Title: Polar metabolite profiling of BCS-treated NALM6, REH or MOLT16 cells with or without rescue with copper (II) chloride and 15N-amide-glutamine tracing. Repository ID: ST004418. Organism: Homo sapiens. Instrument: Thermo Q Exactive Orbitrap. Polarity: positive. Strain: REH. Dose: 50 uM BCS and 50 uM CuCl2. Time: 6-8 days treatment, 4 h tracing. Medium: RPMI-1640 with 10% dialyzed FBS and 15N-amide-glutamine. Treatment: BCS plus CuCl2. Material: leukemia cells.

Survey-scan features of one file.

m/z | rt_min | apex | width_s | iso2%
220.156 | 0.14 | 6.9e4 | 9 | -
86.084 | 0.22 | 3.7e5 | 18 | -
86.073 | 0.22 | 7.3e4 | 17 | -
129.122 | 0.24 | 1.1e5 | 26 | -
277.140 | 0.27 | 9.5e4 | 26 | -
161.092 | 0.27 | 8.4e4 | 68 | -
245.114 | 0.27 | 8.0e4 | 20 | -
158.056 | 0.27 | 7.2e4 | 12 | -
248.114 | 0.27 | 7.1e4 | 30 | -
218.104 | 0.29 | 1.2e5 | 21 | -
221.103 | 0.32 | 9.1e4 | 11 | -
252.109 | 0.32 | 7.5e4 | 14 | -
152.093 | 0.32 | 7.0e4 | 17 | -
98.060 | 0.32 | 7.0e4 | 15 | -
194.093 | 0.34 | 7.6e4 | 9 | -
105.066 | 0.34 | 7.2e4 | 35 | -
156.991 | 0.54 | 7.1e4 | 80 | -
144.928 | 0.54 | 6.9e4 | 85 | -
124.083 | 0.57 | 2.8e5 | 47 | -
126.094 | 0.57 | 1.1e5 | 27 | -
124.051 | 0.62 | 3.1e5 | 38 | -
124.125 | 0.62 | 9.3e4 | 12 | -
261.145 | 0.65 | 6.7e4 | 38 | -
136.087 | 0.70 | 5.2e5 | 18 | -
237.196 | 0.82 | 4.3e5 | 77 | -
518.257 | 0.85 | 7.5e4 | 77 | -
234.148 | 0.85 | 6.6e4 | 79 | -
221.103 | 0.92 | 1.1e5 | 17 | -
216.124 | 0.92 | 1.0e5 | 33 | -
248.114 | 0.92 | 8.9e4 | 35 | -
207.088 | 0.92 | 8.6e4 | 27 | -
184.072 | 0.92 | 8.2e4 | 24 | -
259.129 | 0.92 | 7.6e4 | 24 | -
254.124 | 0.92 | 7.5e4 | 21 | -
158.056 | 0.92 | 6.8e4 | 70 | -
194.093 | 0.92 | 6.8e4 | 30 | -
99.068 | 0.97 | 9.2e4 | 18 | -
142.134 | 1.00 | 7.1e4 | 47 | -
124.093 | 1.07 | 1.6e5 | 35 | -
126.094 | 1.07 | 1.1e5 | 17 | -
149.095 | 1.07 | 7.4e4 | 24 | -
124.124 | 1.12 | 1.3e5 | 29 | -
99.068 | 1.12 | 9.1e4 | 18 | -
124.083 | 1.15 | 2.8e5 | 23 | -
82.053 | 1.15 | 2.4e5 | 21 | -
431.383 | 1.25 | 6.8e4 | 47 | -
171.077 | 1.27 | 6.8e4 | 82 | -
99.068 | 1.38 | 8.6e4 | 18 | -
182.191 | 1.45 | 4.0e5 | 49 | -
124.083 | 1.53 | 2.1e5 | 21 | -
173.140 | 1.53 | 8.2e4 | 12 | -
205.086 | 1.55 | 6.9e4 | 54 | -
124.124 | 1.60 | 1.1e5 | 32 | -
840.568 | 1.63 | 6.2e5 | 16 | 26
902.572 | 1.65 | 7.0e5 | 15 | -
838.552 | 1.65 | 7.0e5 | 15 | -
627.531 | 1.65 | 7.0e5 | 16 | -
836.538 | 1.65 | 6.4e5 | 15 | -
814.557 | 1.65 | 5.8e5 | 13 | -
788.540 | 1.65 | 5.1e5 | 16 | -
887.560 | 1.65 | 4.6e5 | 15 | -
812.541 | 1.65 | 4.0e5 | 13 | -
816.573 | 1.65 | 2.9e5 | 19 | -
577.518 | 1.65 | 2.7e5 | 12 | -
930.605 | 1.65 | 2.4e5 | 13 | -
943.414 | 1.65 | 2.3e5 | 13 | -
603.534 | 1.65 | 2.1e5 | 16 | -
909.543 | 1.65 | 1.8e5 | 7 | -
901.342 | 1.65 | 1.7e5 | 7 | -
932.619 | 1.65 | 1.7e5 | 12 | -
629.546 | 1.65 | 1.6e5 | 13 | -
885.544 | 1.65 | 1.6e5 | 7 | -
681.478 | 1.65 | 1.5e5 | 19 | -
903.395 | 1.68 | 6.2e5 | 15 | -
762.523 | 1.68 | 4.6e5 | 15 | -
869.367 | 1.68 | 4.1e5 | 18 | -
886.399 | 1.68 | 3.2e5 | 13 | -
702.537 | 1.68 | 1.6e5 | 32 | -
885.363 | 1.70 | 6.4e5 | 16 | -
880.585 | 1.70 | 3.1e5 | 16 | -
876.555 | 1.70 | 2.9e5 | 15 | -
625.516 | 1.70 | 2.5e5 | 12 | -
86.951 | 1.70 | 2.1e5 | 10 | -
751.539 | 1.73 | 4.9e5 | 29 | -
776.550 | 1.73 | 3.6e5 | 28 | -
87.511 | 1.73 | 2.2e5 | 7 | -
742.535 | 1.73 | 2.1e5 | 38 | -
818.603 | 1.75 | 6.7e5 | 20 | -
854.563 | 1.75 | 6.7e5 | 18 | -
778.568 | 1.75 | 3.8e5 | 26 | -
857.582 | 1.75 | 3.8e5 | 18 | -
82.955 | 1.75 | 3.7e5 | 10 | -
918.370 | 1.75 | 3.1e5 | 15 | -
674.281 | 1.75 | 2.9e5 | 13 | -
822.597 | 1.75 | 2.8e5 | 19 | -
716.519 | 1.75 | 2.0e5 | 28 | -
878.565 | 1.75 | 1.7e5 | 16 | -
817.645 | 1.75 | 1.7e5 | 31 | -
883.600 | 1.75 | 1.6e5 | 12 | -
886.626 | 1.75 | 1.4e5 | 13 | -
676.297 | 1.75 | 1.3e5 | 7 | -
520.509 | 1.75 | 1.3e5 | 7 | -
748.520 | 1.77 | 8.7e5 | 29 | -
774.630 | 1.77 | 7.7e5 | 32 | -
794.564 | 1.77 | 7.4e5 | 26 | -
700.568 | 1.77 | 6.3e5 | 25 | -
822.633 | 1.77 | 5.5e5 | 34 | -
740.520 | 1.77 | 5.1e5 | 29 | -
538.521 | 1.77 | 3.0e5 | 20 | -
842.656 | 1.77 | 2.8e5 | 26 | -
754.531 | 1.77 | 2.6e5 | 23 | -
84.285 | 1.77 | 2.3e5 | 7 | -
904.398 | 1.77 | 2.2e5 | 16 | -
662.570 | 1.77 | 2.0e5 | 13 | -
884.610 | 1.77 | 1.9e5 | 16 | -
654.330 | 1.77 | 1.9e5 | 13 | -
760.650 | 1.77 | 1.6e5 | 12 | -
742.572 | 1.77 | 1.3e5 | 13 | -
850.661 | 1.77 | 1.3e5 | 10 | -
703.544 | 1.77 | 1.2e5 | 7 | -
672.270 | 1.77 | 1.2e5 | 13 | -
92.957 | 1.77 | 1.2e5 | 7 | -
730.535 | 1.80 | 7.9e5 | 25 | -
860.609 | 1.80 | 7.4e5 | 18 | -
718.535 | 1.80 | 7.2e5 | 34 | -
184.074 | 1.80 | 6.5e5 | 31 | -
796.579 | 1.80 | 5.6e5 | 26 | -
800.611 | 1.80 | 5.0e5 | 29 | 30
89.842 | 1.80 | 3.7e5 | 16 | -
680.475 | 1.80 | 3.6e5 | 51 | -
663.452 | 1.80 | 3.5e5 | 22 | -
256.850 | 1.80 | 3.4e5 | 15 | -
798.594 | 1.80 | 3.2e5 | 25 | -
780.584 | 1.80 | 3.0e5 | 29 | -
804.550 | 1.80 | 2.8e5 | 20 | -
886.363 | 1.80 | 2.4e5 | 16 | -
800.648 | 1.80 | 2.3e5 | 32 | -
85.398 | 1.80 | 2.2e5 | 22 | -
184.070 | 1.80 | 1.7e5 | 16 | -
81.506 | 1.80 | 1.5e5 | 16 | -
638.569 | 1.80 | 1.4e5 | 15 | -
79.841 | 1.80 | 1.2e5 | 9 | -
766.531 | 1.82 | 8.5e5 | 34 | -
856.578 | 1.82 | 7.9e5 | 19 | -
87.399 | 1.82 | 7.2e5 | 23 | -
820.618 | 1.82 | 7.1e5 | 23 | -
862.622 | 1.82 | 7.1e5 | 26 | -
756.547 | 1.82 | 6.9e5 | 25 | -
84.620 | 1.82 | 6.1e5 | 23 | -
680.517 | 1.82 | 5.9e5 | 20 | -
720.550 | 1.82 | 5.5e5 | 25 | -
813.679 | 1.82 | 4.6e5 | 40 | -
82.955 | 1.82 | 4.4e5 | 18 | -
864.642 | 1.82 | 4.0e5 | 25 | -
81.394 | 1.82 | 3.9e5 | 23 | -
704.519 | 1.82 | 3.7e5 | 16 | -
84.507 | 1.82 | 3.6e5 | 32 | -
86.951 | 1.82 | 3.5e5 | 19 | -
90.066 | 1.82 | 3.4e5 | 22 | -
664.458 | 1.82 | 3.3e5 | 31 | -
882.597 | 1.82 | 3.2e5 | 21 | -
352.320 | 1.82 | 3.1e5 | 31 | -
774.536 | 1.82 | 3.1e5 | 16 | -
466.175 | 1.82 | 2.6e5 | 19 | -
81.618 | 1.82 | 2.3e5 | 29 | -
87.398 | 1.82 | 2.2e5 | 31 | -
779.571 | 1.82 | 2.2e5 | 22 | -
690.538 | 1.82 | 2.1e5 | 13 | -
312.325 | 1.82 | 2.1e5 | 18 | -
87.623 | 1.82 | 2.0e5 | 29 | -
89.954 | 1.82 | 2.0e5 | 15 | -
87.175 | 1.82 | 1.9e5 | 23 | -
90.178 | 1.82 | 1.8e5 | 23 | -
84.619 | 1.82 | 1.8e5 | 32 | -
83.067 | 1.82 | 1.8e5 | 23 | -
824.612 | 1.82 | 1.8e5 | 20 | -
88.289 | 1.82 | 1.7e5 | 15 | -
664.526 | 1.82 | 1.7e5 | 20 | -
502.041 | 1.82 | 1.7e5 | 35 | -
648.626 | 1.82 | 1.6e5 | 38 | -
722.507 | 1.82 | 1.6e5 | 19 | -
888.642 | 1.82 | 1.6e5 | 13 | -
87.063 | 1.82 | 1.5e5 | 13 | -
449.148 | 1.82 | 1.5e5 | 10 | -
90.290 | 1.82 | 1.1e5 | 10 | -
81.393 | 1.82 | 1.1e5 | 15 | -
312.100 | 1.85 | 2.6e5 | 26 | -
408.007 | 1.85 | 2.0e5 | 15 | -
728.519 | 1.85 | 1.3e5 | 16 | -
269.210 | 1.85 | 1.2e5 | 13 | -
716.555 | 1.87 | 3.8e5 | 25 | -
701.552 | 1.87 | 3.7e5 | 26 | -
754.564 | 1.87 | 2.6e5 | 20 | -
401.340 | 1.87 | 1.7e5 | 34 | -
170.097 | 1.87 | 1.4e5 | 12 | -
811.665 | 1.87 | 1.1e5 | 10 | -
740.556 | 1.87 | 1.1e5 | 19 | -
470.068 | 1.90 | 6.9e5 | 28 | -
343.152 | 1.90 | 6.1e5 | 34 | -
118.065 | 1.90 | 5.2e5 | 41 | -
